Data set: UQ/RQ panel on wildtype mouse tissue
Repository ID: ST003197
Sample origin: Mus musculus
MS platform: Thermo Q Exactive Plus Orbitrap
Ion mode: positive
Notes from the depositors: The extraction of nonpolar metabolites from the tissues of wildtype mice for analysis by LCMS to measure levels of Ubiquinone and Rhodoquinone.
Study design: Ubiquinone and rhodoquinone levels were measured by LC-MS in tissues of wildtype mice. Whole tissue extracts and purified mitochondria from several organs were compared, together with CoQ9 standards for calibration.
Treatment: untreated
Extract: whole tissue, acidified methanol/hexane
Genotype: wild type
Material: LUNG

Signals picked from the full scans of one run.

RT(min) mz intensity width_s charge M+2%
7.08 671.465 2.9e4 17 - -
7.08 788.593 2.9e4 10 - -
7.08 666.459 2.5e4 19 - -
7.08 972.748 2.5e4 30 - -
7.08 804.604 2.4e4 31 - -
7.08 715.447 2.3e4 14 - -
7.09 916.688 3.5e4 11 - -
7.09 969.712 3.2e4 5 - -
7.09 888.789 2.9e4 7 - -
7.09 849.582 2.6e4 12 - -
7.09 658.507 2.6e4 6 - -
7.09 821.598 2.3e4 6 - -
7.09 750.513 2.3e4 10 - -
7.09 622.431 2.3e4 5 - -
7.11 926.675 4.2e4 19 - -
7.11 862.758 2.8e4 8 - -
7.11 755.563 2.8e4 30 - -
7.12 839.664 3.7e4 10 - -
7.12 691.487 2.5e4 5 - -
7.12 600.474 2.5e4 34 - -
7.16 705.506 2.3e4 30 - -
7.17 928.712 5.6e4 25 - -
7.17 926.689 4.7e4 4 - -
7.17 786.595 3.3e4 8 - -
7.17 825.588 2.7e4 4 - -
7.17 702.539 2.7e4 21 - -
7.17 874.780 2.6e4 4 - -
7.18 924.753 4.8e4 9 - -
7.18 616.592 3.5e4 15 1 -
7.18 890.645 2.6e4 28 - -
7.18 975.726 2.4e4 6 - -
7.19 709.505 5.5e4 20 - -
7.19 839.653 3.8e4 9 - -
7.19 743.416 3.2e4 10 - -
7.19 797.541 3.2e4 5 - -
7.19 789.534 2.8e4 18 - -
7.19 809.544 2.5e4 16 - -
7.21 847.631 3.6e4 95 1 -
7.22 901.688 3.3e4 8 - -
7.22 703.503 2.3e4 6 - -
7.23 818.475 5.8e4 80 - -
7.23 649.440 5.4e4 58 - -
7.23 967.642 5.1e4 6 - -
7.23 845.623 4.0e4 38 - -
7.23 785.579 4.0e4 78 - -
7.23 872.748 3.6e4 19 - -
7.23 629.619 3.4e4 9 - -
7.23 833.561 3.0e4 13 - -
7.23 900.655 2.9e4 4 - -
7.23 644.371 2.9e4 34 - -
7.23 788.599 2.8e4 27 - -
7.23 957.718 2.8e4 9 - -
7.23 637.399 2.7e4 6 - -
7.23 751.499 2.4e4 18 - -
7.23 617.498 2.3e4 43 - -
7.24 889.660 5.4e4 14 - -
7.24 855.644 5.3e4 18 - -
7.24 647.473 4.8e4 17 - -
7.24 635.415 4.1e4 58 - -
7.24 616.626 3.7e4 31 - -
7.24 675.498 3.5e4 17 - -
7.24 942.723 3.4e4 26 - -
7.24 961.721 3.3e4 25 1 -
7.24 954.728 2.9e4 5 - -
7.24 602.602 2.9e4 72 - -
7.24 833.438 2.9e4 9 - -
7.24 758.590 2.8e4 61 - -
7.24 916.682 2.8e4 7 - -
7.24 646.618 2.4e4 25 - -
7.24 769.611 2.4e4 9 - -
7.24 890.627 2.3e4 6 - -
7.25 814.649 5.2e4 17 - -
7.25 677.477 5.0e4 10 - -
7.25 856.649 4.9e4 27 - -
7.25 679.461 4.5e4 38 - -
7.25 840.684 4.3e4 44 - -
7.25 888.762 3.5e4 6 - -
7.25 743.435 3.3e4 5 - -
7.25 969.714 3.0e4 9 1 -
7.25 737.475 2.9e4 4 - -
7.25 830.642 2.8e4 34 - -
7.25 821.581 2.8e4 7 - -
7.25 877.576 2.7e4 8 - -
7.25 671.472 2.7e4 9 - -
7.25 688.525 2.6e4 22 - -
7.25 825.579 2.6e4 9 - -
7.25 691.491 2.5e4 6 - -
7.25 801.466 2.4e4 41 - -
7.28 707.482 2.3e4 3 - -
7.28 761.577 2.3e4 6 - -
7.30 679.463 5.7e4 46 - -
7.30 929.681 3.3e4 7 - -
7.30 942.755 2.9e4 3 - -
7.32 677.472 4.6e4 37 - -
7.32 953.728 3.3e4 6 - -
7.34 639.336 5.7e4 7 - -
7.34 827.616 3.1e4 9 - -
7.34 707.469 2.5e4 4 - -
7.34 658.506 2.4e4 9 - -
7.35 928.687 3.2e4 2 - -
7.35 651.452 3.1e4 23 - -
7.37 941.747 5.5e4 7 - -
7.37 965.727 4.2e4 22 - -
7.37 629.608 3.7e4 26 - -
7.37 652.449 3.5e4 19 - -
7.37 878.826 3.5e4 8 - -
7.37 942.763 3.4e4 7 - -
7.37 888.754 3.2e4 6 - -
7.38 954.734 2.6e4 6 - -
7.38 658.514 2.5e4 19 - -
7.38 961.717 2.5e4 9 - -
7.40 626.585 5.0e4 123 - -
7.40 889.648 3.8e4 5 - -
7.40 646.623 2.4e4 42 - -
7.40 705.498 2.3e4 7 - -
7.40 957.711 2.3e4 7 - -
7.41 901.714 4.1e4 10 - -
7.41 928.706 3.9e4 4 - -
7.41 833.556 2.5e4 5 - -
7.41 804.597 2.5e4 15 - -
7.41 877.613 2.4e4 7 - -
7.41 815.534 2.3e4 9 - -
7.42 649.433 4.4e4 7 - -
7.42 864.623 3.6e4 5 - -
7.42 743.419 2.9e4 12 - -
7.42 633.433 2.4e4 11 - -
7.43 639.353 4.4e4 7 - -
7.43 966.742 2.7e4 17 - -
7.43 777.578 2.6e4 46 - -
7.43 666.460 2.6e4 25 - -
7.43 657.512 2.4e4 33 - -
7.44 916.730 3.0e4 5 - -
7.48 955.712 2.6e4 4 - -
7.48 903.618 2.4e4 7 - -
7.50 941.728 6.0e4 43 1 -
7.50 952.687 4.3e4 34 - -
7.50 802.607 3.7e4 52 - -
7.50 796.661 3.5e4 3 - -
7.50 900.715 3.3e4 4 - -
7.50 957.706 3.3e4 33 - -
7.50 829.618 3.1e4 15 - -
7.50 633.443 2.7e4 3 - -
7.50 737.478 2.5e4 11 - -
7.50 973.730 2.3e4 10 1 -
7.50 795.538 2.3e4 20 - -
7.50 809.535 2.3e4 4 - -
7.52 926.701 5.4e4 30 - -
7.52 967.649 5.3e4 33 1 -
7.52 949.659 5.2e4 5 - -
7.52 857.643 4.6e4 8 - -
7.53 616.464 2.3e4 142 - -
7.54 647.475 5.1e4 6 - -
7.54 969.708 2.6e4 12 - -
7.54 733.557 2.4e4 46 - -
7.55 857.655 5.4e4 6 - -
7.55 815.640 3.3e4 50 - -
7.55 859.704 2.9e4 14 - -
7.55 961.714 2.9e4 28 - -
7.55 930.711 2.8e4 20 - -
7.55 796.639 2.8e4 5 - -
7.55 821.598 2.5e4 12 - -
7.55 849.599 2.5e4 8 - -
7.55 618.615 2.4e4 3 - -
7.55 758.443 2.4e4 7 - -
7.56 814.651 4.8e4 30 - -
7.56 806.565 3.8e4 30 - -
7.56 946.728 3.6e4 28 - -
7.56 882.652 3.0e4 4 - -
7.57 813.631 3.3e4 5 - -
7.57 947.747 3.0e4 6 - -
7.57 888.759 2.8e4 6 - -
7.59 949.639 3.7e4 5 - -
7.59 851.594 2.4e4 4 1 -
7.59 890.634 2.4e4 11 - -
7.60 647.462 4.7e4 7 - -
7.61 621.431 6.2e4 5 - -
7.62 778.565 2.8e4 26 - -
7.63 753.493 3.2e4 15 - -
7.63 743.434 2.9e4 12 - -
7.64 963.720 2.5e4 4 - -
7.65 750.527 2.3e4 6 - -
7.66 631.641 6.2e4 4 - -
7.66 709.507 5.7e4 55 - -
7.66 949.659 4.2e4 6 - -
7.66 640.584 2.5e4 28 - -
7.66 788.601 2.5e4 4 - -
7.67 638.611 3.3e4 57 - -
7.70 876.792 2.4e4 20 - -
7.71 924.745 5.8e4 6 - -
7.74 929.694 4.3e4 19 - -
7.74 666.640 2.4e4 37 1 -
7.75 924.776 6.2e4 6 - -
7.75 945.730 4.1e4 12 - -
7.75 797.570 2.8e4 6 - -
7.75 796.659 2.7e4 4 - -
7.75 648.470 2.6e4 34 - -
7.75 890.800 2.6e4 9 - -
7.76 803.602 3.6e4 7 - -
7.76 675.501 3.2e4 27 - -
7.76 993.668 3.1e4 31 1 -
